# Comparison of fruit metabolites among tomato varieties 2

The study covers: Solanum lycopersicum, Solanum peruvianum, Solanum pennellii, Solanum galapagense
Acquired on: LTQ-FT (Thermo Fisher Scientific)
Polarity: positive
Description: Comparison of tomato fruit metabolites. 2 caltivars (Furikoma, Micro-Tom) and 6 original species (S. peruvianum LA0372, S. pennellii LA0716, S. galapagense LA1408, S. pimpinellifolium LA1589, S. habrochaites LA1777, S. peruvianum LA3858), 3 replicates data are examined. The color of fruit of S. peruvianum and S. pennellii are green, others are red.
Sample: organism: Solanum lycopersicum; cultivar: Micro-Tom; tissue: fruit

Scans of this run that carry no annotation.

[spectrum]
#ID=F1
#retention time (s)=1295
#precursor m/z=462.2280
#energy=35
  144.0860, 0.04
  162.0028, 0.32
  179.0717, 1.00
  213.2373, 0.03
  233.0382, 0.04
  308.1161, 0.84
  315.1755, 0.13
  333.0781, 0.58
  387.2558, 0.09
  444.0584, 0.06

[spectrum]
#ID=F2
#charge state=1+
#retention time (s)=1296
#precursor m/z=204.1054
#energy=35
  100.2271, 0.04
  158.1029, 0.08
  187.0683, 1.00

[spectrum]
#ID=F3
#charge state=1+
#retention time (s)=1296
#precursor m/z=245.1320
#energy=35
  142.0937, 0.09
  170.0919, 0.66
  171.0219, 0.15
  175.0646, 0.08
  179.8031, 0.11
  185.1899, 0.13
  189.0565, 0.08
  194.0750, 0.07
  199.2212, 0.58
  200.8892, 0.10
  201.8921, 0.08
  203.1672, 0.44
  204.0798, 0.30
  211.0770, 0.06
  216.1322, 1.00
  217.9158, 0.08
  227.0181, 0.93
  236.2236, 0.10

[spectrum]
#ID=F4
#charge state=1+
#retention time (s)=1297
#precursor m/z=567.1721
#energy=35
  273.1363, 1.00
  315.0693, 0.04
  339.1793, 0.02
  399.1132, 0.03
  404.7944, 0.04
  417.0790, 0.11
  434.9415, 0.16

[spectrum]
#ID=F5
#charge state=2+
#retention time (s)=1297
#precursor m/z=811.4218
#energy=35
  666.2348, 0.16
  680.2078, 0.54
  680.9005, 0.20
  723.0089, 0.18
  728.5553, 0.06
  736.7762, 1.00
  737.4786, 0.41
  788.5153, 0.31
  793.7213, 0.14
  995.4836, 0.05
  1065.5969, 0.07
  1066.4342, 0.07
  1067.5466, 0.04
  1164.5675, 0.10
  1165.4869, 0.22
  1166.5713, 0.06
  1222.4939, 0.10
  1223.5442, 0.04

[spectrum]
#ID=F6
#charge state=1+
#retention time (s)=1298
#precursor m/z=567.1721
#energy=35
  273.0464, 1.00
  297.1163, 0.02
  315.1693, 0.04
  399.0537, 0.03
  404.8898, 0.04
  417.1468, 0.13
  434.8782, 0.18

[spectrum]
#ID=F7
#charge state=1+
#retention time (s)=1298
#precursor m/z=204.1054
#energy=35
  100.1867, 0.04
  158.1378, 0.07
  187.0440, 1.00

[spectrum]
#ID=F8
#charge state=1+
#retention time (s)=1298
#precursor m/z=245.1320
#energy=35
  103.0726, 0.06
  142.1245, 0.20
  161.1570, 0.05
  169.9802, 0.60
  171.0745, 0.27
  177.1923, 0.09
  184.1371, 0.05
  186.1685, 0.06
  199.1566, 0.28
  202.0013, 0.11
  203.2005, 0.25
  204.0153, 0.31
  216.0996, 1.00
  217.0472, 0.37
  223.0216, 0.08
  227.0815, 0.87
  230.1516, 0.07
  236.1071, 0.33

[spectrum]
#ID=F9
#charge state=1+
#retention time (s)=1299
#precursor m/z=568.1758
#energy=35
  273.0907, 0.68
  274.2057, 1.00
  297.0674, 0.03
  315.2814, 0.03
  316.0275, 0.03
  327.2591, 0.03
  400.1863, 0.04
  406.1310, 0.03
  412.3892, 0.05
  417.1178, 0.05
  418.0747, 0.34
  434.9526, 0.11
  435.9629, 0.47
  503.2923, 0.03
  507.4238, 0.02
  532.4570, 0.03
  544.7747, 0.03
  549.6568, 0.11

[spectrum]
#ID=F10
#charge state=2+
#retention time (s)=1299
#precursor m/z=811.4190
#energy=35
  666.4600, 0.09
  679.9192, 0.11
  680.7173, 0.40
  723.0135, 0.13
  727.7711, 0.03
  728.4023, 0.04
  736.9129, 1.00
  788.3459, 0.10
  789.1285, 0.08
  793.6750, 0.09
  802.1538, 0.03
  995.4280, 0.04
  1065.5464, 0.04
  1066.4799, 0.06
  1164.5593, 0.08
  1165.5131, 0.14
  1166.6074, 0.04
  1222.5585, 0.07

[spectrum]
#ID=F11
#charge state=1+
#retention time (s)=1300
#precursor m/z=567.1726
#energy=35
  273.1244, 1.00
  315.1848, 0.04
  339.1803, 0.02
  399.0793, 0.02
  404.8684, 0.04
  417.1198, 0.13
  434.9391, 0.19

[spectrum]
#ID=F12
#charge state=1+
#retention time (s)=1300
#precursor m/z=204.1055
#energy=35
  158.0848, 0.08
  187.0304, 1.00

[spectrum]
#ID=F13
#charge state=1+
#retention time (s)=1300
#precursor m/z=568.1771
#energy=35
  184.1522, 0.03
  195.0516, 0.05
  273.0092, 0.72
  274.1332, 1.00
  314.9710, 0.04
  328.2348, 0.03
  398.7839, 0.05
  406.0814, 0.05
  417.3842, 0.11
  418.2191, 0.26
  430.2206, 0.10
  434.8732, 0.11
  435.9407, 0.39
  502.8930, 0.04
  519.4642, 0.04
  532.3237, 0.05
  549.3618, 0.13
  549.9683, 0.09

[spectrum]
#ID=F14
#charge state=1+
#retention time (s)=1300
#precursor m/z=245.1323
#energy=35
  157.0368, 0.08
  159.1574, 0.04
  170.0167, 0.63
  176.0626, 0.04
  185.2195, 0.16
  189.0275, 0.05
  199.1738, 0.23
  201.9779, 0.09
  203.0724, 0.22
  204.0282, 0.16
  210.2527, 0.07
  210.9892, 0.05
  215.0716, 0.06
  216.0532, 1.00
  217.0580, 0.30
  218.1391, 0.05
  227.1445, 0.53
  230.1907, 0.08

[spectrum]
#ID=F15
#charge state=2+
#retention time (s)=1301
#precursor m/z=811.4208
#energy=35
  666.2286, 0.15
  666.9332, 0.04
  680.2464, 0.50
  680.9730, 0.16
  722.9515, 0.18
  727.7844, 0.04
  736.7542, 1.00
  737.4783, 0.31
  788.5085, 0.23
  793.6223, 0.12
  802.1488, 0.05
  994.4942, 0.04
  1065.4698, 0.05
  1066.4877, 0.08
  1164.4937, 0.07
  1165.4675, 0.20
  1166.5173, 0.07
  1222.5040, 0.09

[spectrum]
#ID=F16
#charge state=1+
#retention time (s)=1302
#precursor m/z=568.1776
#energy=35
  273.1024, 0.80
  274.1564, 1.00
  315.0859, 0.04
  316.1336, 0.05
  340.3322, 0.10
  382.0581, 0.08
  400.3742, 0.05
  405.0153, 0.08
  417.4431, 0.34
  418.1772, 0.25
  430.1363, 0.05
  435.3379, 0.30
  436.0955, 0.76
  494.1115, 0.04
  507.3533, 0.06
  532.2400, 0.04
  549.4709, 0.10
  550.2966, 0.18

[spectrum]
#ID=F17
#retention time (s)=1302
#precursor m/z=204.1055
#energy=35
  158.2065, 0.08
  187.0609, 1.00

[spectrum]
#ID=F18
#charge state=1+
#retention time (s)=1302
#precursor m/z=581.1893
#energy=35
  273.1302, 1.00
  315.0550, 0.03
  339.1508, 0.03
  368.2321, 0.03
  383.1904, 0.03
  399.1328, 0.02
  401.0797, 0.04
  417.0212, 0.08
  418.3971, 0.02
  419.0033, 0.08
  434.4735, 0.02
  435.0948, 0.23
  527.1478, 0.02
  545.1862, 0.03
  562.3412, 0.02
  563.1663, 0.05

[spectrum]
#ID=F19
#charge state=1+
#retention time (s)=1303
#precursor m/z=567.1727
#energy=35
  273.1267, 1.00
  315.1310, 0.03
  398.9654, 0.02
  405.0104, 0.03
  416.9921, 0.13
  434.9470, 0.19
  548.9407, 0.02

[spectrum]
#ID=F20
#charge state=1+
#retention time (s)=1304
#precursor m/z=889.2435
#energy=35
  261.1157, 0.12
  303.0765, 1.00
  345.1661, 0.10
  425.0134, 0.26
  465.2148, 0.16
  491.2504, 0.10
  581.0280, 0.49
  611.0504, 0.14
  623.0270, 0.13
  634.9109, 0.07
  652.9440, 0.13
  726.6208, 0.07
  727.2613, 0.20
  742.9938, 0.45
  768.9984, 0.07
  785.2132, 0.07
  870.4833, 0.10
  871.2498, 0.17

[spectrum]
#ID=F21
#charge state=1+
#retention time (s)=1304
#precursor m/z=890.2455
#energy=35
  303.1351, 0.64
  304.1405, 0.32
  381.1843, 0.21
  390.3547, 0.19
  424.7610, 0.15
  550.5933, 0.18
  581.4406, 0.45
  582.1193, 0.55
  594.3474, 0.25
  684.5904, 0.18
  725.0828, 0.16
  726.0247, 0.31
  728.2031, 0.48
  743.0955, 0.22
  744.0286, 0.61
  816.2628, 0.19
  854.1185, 0.25
  872.0812, 1.00

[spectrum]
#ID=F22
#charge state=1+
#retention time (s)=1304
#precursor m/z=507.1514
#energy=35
  163.1176, 0.71
  273.0107, 0.17
  291.0648, 0.15
  324.8066, 0.60
  335.7419, 0.18
  345.1359, 0.29
  368.2357, 0.23
  386.1216, 0.16
  415.2249, 0.13
  415.9441, 0.17
  416.7352, 0.38
  418.3782, 0.18
  446.6872, 0.22
  453.2614, 0.15
  461.7336, 0.14
  471.1773, 0.28
  489.1374, 1.00
  497.9289, 0.42

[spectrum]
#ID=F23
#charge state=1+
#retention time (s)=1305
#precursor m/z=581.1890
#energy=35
  273.0694, 1.00
  315.1455, 0.03
  339.2526, 0.03
  367.2402, 0.03
  368.2368, 0.06
  383.0552, 0.03
  400.9742, 0.03
  417.1662, 0.11
  418.9547, 0.10
  435.0065, 0.24
  527.1487, 0.02
  545.2418, 0.03
  548.2723, 0.02
  562.5032, 0.06
  563.2615, 0.05

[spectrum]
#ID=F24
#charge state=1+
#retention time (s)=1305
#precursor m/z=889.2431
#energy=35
  303.1329, 1.00
  345.1285, 0.26
  425.0352, 0.16
  449.1246, 0.27
  465.2404, 0.22
  473.0385, 0.12
  490.9641, 0.11
  557.2120, 0.13
  581.0296, 0.40
  611.1097, 0.17
  617.2072, 0.10
  652.9943, 0.17
  709.1215, 0.15
  725.1974, 0.13
  727.3306, 0.27
  743.1711, 0.67
  870.5939, 0.19
  871.3101, 0.11

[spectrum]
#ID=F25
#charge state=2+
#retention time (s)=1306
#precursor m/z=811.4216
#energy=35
  666.1840, 0.10
  666.9371, 0.03
  680.2110, 0.41
  681.0078, 0.11
  722.8156, 0.08
  723.4287, 0.04
  728.0068, 0.05
  736.9279, 1.00
  737.8804, 0.06
  788.3595, 0.13
  789.0592, 0.06
  793.8503, 0.05
  1065.3987, 0.04
  1066.4077, 0.07
  1164.4712, 0.05
  1165.5181, 0.13
  1166.5763, 0.04
  1222.5569, 0.06

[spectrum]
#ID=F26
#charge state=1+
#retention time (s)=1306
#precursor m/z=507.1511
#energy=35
  163.1001, 0.93
  232.0316, 0.17
  265.1261, 0.31
  326.2245, 0.16
  342.2125, 0.26
  345.0038, 0.16
  386.3186, 0.26
  402.2414, 0.30
  415.3119, 0.16
  416.7420, 0.42
  418.1046, 0.40
  426.0092, 0.76
  461.7606, 0.16
  465.0362, 0.15
  471.1888, 0.48
  489.1438, 1.00
  490.1884, 0.36
  497.7445, 0.28

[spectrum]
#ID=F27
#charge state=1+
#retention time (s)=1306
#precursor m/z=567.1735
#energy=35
  273.1882, 1.00
  315.1712, 0.03
  339.1577, 0.03
  399.1052, 0.03
  404.6663, 0.03
  417.0623, 0.13
  434.9592, 0.24
  506.1688, 0.03
  548.3377, 0.03

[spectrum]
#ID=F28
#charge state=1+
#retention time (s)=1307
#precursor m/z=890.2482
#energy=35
  303.0066, 0.64
  400.4230, 0.86
  448.4572, 0.57
  491.2437, 0.67
  505.2339, 0.63
  551.2483, 0.52
  581.8575, 0.97
  618.0143, 0.62
  623.8198, 0.48
  727.4840, 0.53
  728.2653, 0.96
  816.9973, 0.53
  831.6097, 0.47
  846.4898, 0.74
  850.1932, 0.77
  859.6617, 1.00
  871.7064, 0.94
  872.4576, 0.58

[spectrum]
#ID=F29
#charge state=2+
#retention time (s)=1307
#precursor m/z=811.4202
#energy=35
  666.5107, 0.14
  680.2430, 0.43
  681.0975, 0.15
  722.9951, 0.14
  728.2814, 0.05
  736.9312, 1.00
  737.9023, 0.07
  788.5162, 0.18
  793.5692, 0.09
  794.3857, 0.06
  802.2285, 0.04
  995.4793, 0.04
  1065.5142, 0.03
  1066.4817, 0.08
  1164.5117, 0.09
  1165.5208, 0.16
  1166.4144, 0.06
  1222.6674, 0.09

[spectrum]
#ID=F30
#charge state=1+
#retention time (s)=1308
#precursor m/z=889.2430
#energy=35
  261.0563, 0.53
  303.1495, 1.00
  345.2858, 0.57
  382.3501, 0.34
  407.2350, 0.33
  455.1564, 0.31
  489.1761, 0.33
  547.1812, 0.31
  581.0665, 0.61
  623.0227, 0.34
  652.7319, 0.30
  709.2811, 0.46
  717.4562, 0.39
  725.3808, 0.38
  727.2063, 0.48
  743.0287, 0.91
  783.7718, 0.30
  871.4951, 0.64

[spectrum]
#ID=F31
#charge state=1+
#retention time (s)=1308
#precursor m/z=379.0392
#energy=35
  309.9860, 0.31
  310.9816, 1.00

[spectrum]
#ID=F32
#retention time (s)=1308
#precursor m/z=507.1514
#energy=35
  291.3053, 0.10
  342.2445, 0.13
  345.2999, 0.16
  368.2860, 0.35
  396.0808, 0.10
  405.1455, 0.10
  414.9774, 0.10
  416.7173, 0.32
  418.1319, 0.55
  425.8109, 0.45
  435.3041, 0.14
  446.7887, 0.30
  447.3912, 0.15
  471.2928, 0.27
  487.2692, 0.17
  489.1226, 1.00
  490.1446, 0.13
  491.3445, 0.16

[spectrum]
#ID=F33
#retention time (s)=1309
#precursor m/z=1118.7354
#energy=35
  399.4459, 0.23
  415.0067, 0.17
  666.7408, 0.39
  732.3394, 0.22
  740.2704, 0.07
  827.1454, 0.30
  924.1398, 0.17
  956.4248, 1.00
  986.3267, 0.14
  991.1431, 0.34
  1068.6212, 0.37
  1100.0608, 0.07
  1100.8101, 0.50

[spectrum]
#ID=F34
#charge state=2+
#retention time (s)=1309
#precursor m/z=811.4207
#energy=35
  666.3686, 0.12
  680.2875, 0.44
  681.0541, 0.11
  723.0959, 0.11
  727.8096, 0.03
  736.9001, 1.00
  737.9036, 0.06
  788.2899, 0.16
  788.9271, 0.09
  793.7096, 0.08
  995.5118, 0.03
  1065.4977, 0.04
  1066.5553, 0.07
  1164.4943, 0.07
  1165.5510, 0.16
  1166.5366, 0.05
  1221.6658, 0.03
  1222.4592, 0.06

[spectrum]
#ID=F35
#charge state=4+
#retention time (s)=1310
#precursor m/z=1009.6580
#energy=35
  967.0164, 0.17
  969.1587, 0.44
  971.7434, 0.19
  973.5658, 0.49
  976.1748, 0.45
  980.7344, 0.59
  994.0123, 0.25
  1167.5032, 0.29
  1168.2186, 0.22
  1173.5649, 0.45
  1174.2217, 0.48
  1201.4934, 0.34
  1212.0341, 0.37
  1214.4885, 0.24
  1220.6440, 0.42
  1266.7061, 0.38
  1301.3135, 0.35
  1307.1306, 1.00

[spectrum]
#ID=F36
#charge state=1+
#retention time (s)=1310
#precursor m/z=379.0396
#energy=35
  309.9873, 0.33
  310.9718, 1.00

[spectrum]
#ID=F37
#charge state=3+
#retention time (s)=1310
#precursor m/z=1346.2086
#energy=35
  1073.9913, 0.08
  1102.5626, 0.10
  1125.8553, 0.08
  1134.6705, 0.19
  1158.6865, 0.17
  1162.0066, 0.20
  1167.8979, 0.46
  1173.6650, 1.00
  1174.3297, 0.30
  1297.9713, 0.18
  1301.1533, 0.10
  1301.7628, 0.07
  1307.2305, 0.13
  1308.0769, 0.12
  1312.4563, 0.07
  1313.3522, 0.13
  1324.9440, 0.08
  1662.1625, 0.22

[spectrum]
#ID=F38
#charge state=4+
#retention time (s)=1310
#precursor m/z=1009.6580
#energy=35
  968.9738, 0.31
  971.5845, 0.24
  973.4827, 0.46
  976.1097, 0.34
  980.3601, 0.39
  992.0081, 0.15
  993.9626, 0.16
  1134.5059, 0.12
  1161.6992, 0.13
  1167.5254, 0.32
  1173.6084, 0.44
  1201.3593, 0.24
  1211.9551, 0.46
  1220.2305, 0.31
  1266.2812, 0.15
  1294.9335, 0.12
  1301.1156, 0.22
  1306.8282, 1.00

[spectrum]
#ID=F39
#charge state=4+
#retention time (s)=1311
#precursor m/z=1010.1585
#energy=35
  969.3386, 0.30
  971.6508, 0.18
  973.7816, 0.37
  976.1824, 0.41
  980.6002, 0.43
  1173.3623, 0.33
  1174.1011, 0.24
  1195.2444, 0.17
  1201.4086, 0.34
  1206.1533, 0.25
  1211.8164, 0.17
  1212.5142, 0.31
  1214.2716, 0.18
  1220.4606, 0.23
  1266.8915, 0.17
  1295.0322, 0.17
  1301.1753, 0.41
  1307.2914, 1.00

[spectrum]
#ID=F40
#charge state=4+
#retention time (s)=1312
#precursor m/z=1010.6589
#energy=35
  964.9315, 0.41
  969.4705, 0.65
  973.8748, 0.60
  976.1227, 0.41
  976.9261, 0.33
  980.7709, 0.71
  1168.1670, 0.46
  1173.8721, 0.91
  1201.4680, 0.32
  1212.2512, 1.00
  1214.7200, 0.35
  1220.4147, 0.35
  1266.9495, 0.36
  1295.6270, 0.40
  1301.3688, 0.48
  1302.2003, 0.35
  1307.2227, 0.98
  1308.0450, 0.80

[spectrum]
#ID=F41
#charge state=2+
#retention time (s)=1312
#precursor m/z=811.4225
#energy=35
  666.1599, 0.12
  666.9507, 0.03
  680.2425, 0.47
  681.1013, 0.16
  722.7745, 0.11
  723.4883, 0.05
  736.7877, 1.00
  737.4554, 0.31
  788.5330, 0.20
  793.5936, 0.11
  794.4605, 0.03
  995.4080, 0.04
  1065.4307, 0.04
  1066.4950, 0.07
  1164.4425, 0.09
  1165.5231, 0.21
  1166.4850, 0.07
  1222.5316, 0.08

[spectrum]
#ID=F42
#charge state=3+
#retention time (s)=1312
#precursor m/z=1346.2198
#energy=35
  1125.6047, 0.07
  1134.9468, 0.12
  1158.6824, 0.08
  1161.7499, 0.06
  1162.4551, 0.08
  1168.1741, 0.18
  1173.4758, 0.20
  1174.2275, 1.00
  1298.0459, 0.11
  1301.7362, 0.08
  1307.1951, 0.20
  1308.0547, 0.11
  1312.8508, 0.12
  1324.8762, 0.07
  1325.5658, 0.08
  1662.3887, 0.07
  1759.9564, 0.07
  1761.0023, 0.08

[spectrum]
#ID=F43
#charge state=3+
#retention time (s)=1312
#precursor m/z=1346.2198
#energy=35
  1129.4131, 0.07
  1134.9900, 0.20
  1153.1040, 0.06
  1161.7476, 0.09
  1162.8538, 0.08
  1167.6420, 0.28
  1168.4543, 0.07
  1173.7209, 1.00
  1291.9048, 0.10
  1297.8085, 0.18
  1301.2861, 0.11
  1307.1907, 0.24
  1324.4761, 0.06
  1325.3840, 0.06
  1653.3289, 0.07
  1661.9086, 0.07
  1759.8602, 0.09
  1829.7286, 0.09

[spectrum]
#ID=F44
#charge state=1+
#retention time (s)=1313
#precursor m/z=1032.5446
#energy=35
  378.4075, 0.03
  396.4200, 0.06
  414.3240, 0.09
  558.4250, 0.03
  576.3396, 0.10
  870.5166, 0.06
  900.5117, 0.10
  1014.4247, 1.00

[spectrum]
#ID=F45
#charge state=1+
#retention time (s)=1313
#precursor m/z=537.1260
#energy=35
  179.1251, 0.02
  195.0388, 0.04
  289.1368, 1.00
  313.2025, 0.08
  331.1710, 0.13
  355.1849, 0.06
  383.0727, 0.03
  397.1053, 0.09
  500.9877, 0.12
  519.0093, 0.20

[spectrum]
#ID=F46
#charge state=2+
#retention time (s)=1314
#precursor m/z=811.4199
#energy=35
  666.1484, 0.08
  680.2403, 0.48
  680.9477, 0.13
  722.8726, 0.12
  728.0042, 0.08
  736.7807, 1.00
  737.5641, 0.34
  788.4933, 0.21
  789.4184, 0.03
  793.6739, 0.08
  802.1594, 0.05
  995.4658, 0.03
  1066.4618, 0.06
  1164.4789, 0.08
  1165.5017, 0.17
  1166.5184, 0.05
  1221.5330, 0.03
  1222.5635, 0.07

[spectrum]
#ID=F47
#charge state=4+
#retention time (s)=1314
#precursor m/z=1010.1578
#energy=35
  964.9030, 0.51
  967.1506, 0.30
  969.2058, 0.45
  973.6155, 0.90
  975.8497, 0.29
  980.6395, 0.81
  992.1415, 0.30
  1167.5568, 0.29
  1173.8313, 0.93
  1195.2651, 0.36
  1212.0920, 0.64
  1220.2156, 0.49
  1220.9221, 0.45
  1260.4690, 0.31
  1266.4900, 0.48
  1301.4268, 0.61
  1306.9906, 0.89
  1307.7448, 1.00

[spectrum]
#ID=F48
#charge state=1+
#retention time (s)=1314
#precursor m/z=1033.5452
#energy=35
  378.3431, 0.02
  379.4582, 0.02
  396.3585, 0.03
  397.4243, 0.04
  414.3515, 0.05
  415.3270, 0.05
  576.4083, 0.03
  577.4554, 0.06
  871.5997, 0.04
  901.4995, 0.08
  1015.4675, 1.00

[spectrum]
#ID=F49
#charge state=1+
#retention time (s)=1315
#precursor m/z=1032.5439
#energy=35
  378.4485, 0.04
  396.3135, 0.07
  414.3741, 0.10
  558.4429, 0.03
  576.4622, 0.10
  870.4796, 0.04
  900.4696, 0.09
  1014.5021, 1.00

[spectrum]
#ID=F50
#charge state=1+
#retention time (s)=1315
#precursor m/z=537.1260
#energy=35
  153.1149, 0.03
  195.1236, 0.05
  289.0579, 1.00
  313.0544, 0.08
  331.1357, 0.14
  355.1753, 0.06
  383.1623, 0.03
  397.1506, 0.09
  501.0685, 0.11
  518.9975, 0.20

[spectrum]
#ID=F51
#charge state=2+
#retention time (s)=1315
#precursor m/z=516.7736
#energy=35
  179.0818, 0.10
  308.0525, 1.00
  311.5413, 0.05
  354.2319, 0.08
  369.3355, 0.09
  387.2297, 0.10
  393.1912, 0.04
  411.9185, 0.06
  435.5200, 0.14
  441.2090, 0.04
  451.3699, 0.07
  462.2354, 0.06
  471.4073, 0.10
  473.1763, 0.05
  481.2267, 0.04
  498.3422, 0.30
  499.2768, 0.04
  504.2379, 0.04

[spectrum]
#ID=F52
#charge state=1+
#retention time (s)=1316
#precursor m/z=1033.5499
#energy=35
  379.4475, 0.03
  396.3243, 0.04
  397.3076, 0.04
  414.2896, 0.05
  415.4451, 0.07
  576.4279, 0.04
  577.4916, 0.05
  871.4647, 0.03
  901.6183, 0.11
  1015.4727, 1.00

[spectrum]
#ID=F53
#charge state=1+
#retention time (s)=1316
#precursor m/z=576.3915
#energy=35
  253.1790, 0.08
  271.1963, 0.02
  558.4128, 1.00
  559.4792, 0.04

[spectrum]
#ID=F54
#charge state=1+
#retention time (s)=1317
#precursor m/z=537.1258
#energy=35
  195.1235, 0.03
  289.1235, 1.00
  313.1954, 0.07
  331.1278, 0.12
  355.1689, 0.06
  383.0402, 0.03
  397.1498, 0.09
  501.0894, 0.11
  519.0481, 0.21

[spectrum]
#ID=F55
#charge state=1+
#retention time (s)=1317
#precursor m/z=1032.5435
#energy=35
  378.4130, 0.03
  396.3526, 0.06
  414.3675, 0.09
  558.4286, 0.03
  576.3860, 0.09
  870.5560, 0.04
  900.4999, 0.12
  1014.4398, 1.00
  1015.4624, 0.03

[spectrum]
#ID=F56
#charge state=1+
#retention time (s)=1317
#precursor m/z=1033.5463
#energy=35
  396.3885, 0.03
  397.4899, 0.04
  414.3907, 0.05
  415.3566, 0.05
  576.3765, 0.03
  577.3881, 0.06
  871.5911, 0.03
  900.9731, 0.02
  901.6188, 0.06
  1015.4404, 1.00

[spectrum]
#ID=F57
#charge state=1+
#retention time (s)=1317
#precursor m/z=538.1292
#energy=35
  153.1063, 0.02
  179.0049, 0.03
  195.1501, 0.02
  289.0645, 1.00
  290.1076, 0.78
  313.1000, 0.07
  314.1968, 0.08
  331.0776, 0.11
  332.1611, 0.11
  355.2182, 0.04
  356.2439, 0.07
  383.0278, 0.05
  397.1155, 0.05
  398.1583, 0.11
  500.8680, 0.06
  502.0294, 0.15
  518.9871, 0.15
  520.1301, 0.30

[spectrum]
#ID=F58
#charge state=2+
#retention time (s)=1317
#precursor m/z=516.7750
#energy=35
  179.1526, 0.12
  233.2139, 0.05
  308.1540, 1.00
  311.1118, 0.05
  369.2055, 0.16
  370.4038, 0.08
  386.2274, 0.06
  391.1227, 0.05
  427.1252, 0.06
  435.0698, 0.10
  435.6876, 0.13
  442.5136, 0.07
  471.1408, 0.06
  471.8266, 0.09
  473.4607, 0.05
  479.0455, 0.05
  494.3351, 0.05
  498.2548, 0.20

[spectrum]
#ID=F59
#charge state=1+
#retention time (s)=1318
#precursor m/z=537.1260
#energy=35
  195.1279, 0.03
  289.0534, 1.00
  313.1594, 0.08
  331.1337, 0.13
  355.1193, 0.07
  383.1912, 0.03
  397.0938, 0.09
  500.9775, 0.11
  519.0080, 0.20

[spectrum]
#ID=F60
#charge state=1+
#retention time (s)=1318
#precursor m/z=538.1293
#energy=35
  195.1061, 0.04
  289.1075, 0.81
  290.0797, 1.00
  313.1347, 0.05
  314.1516, 0.08
  331.1092, 0.09
  332.1248, 0.13
  355.1586, 0.04
  356.1903, 0.08
  383.0820, 0.04
  384.0003, 0.03
  397.1162, 0.03
  398.1993, 0.12
  483.9738, 0.03
  501.1984, 0.03
  502.1129, 0.17
  519.0209, 0.05
  520.1096, 0.41
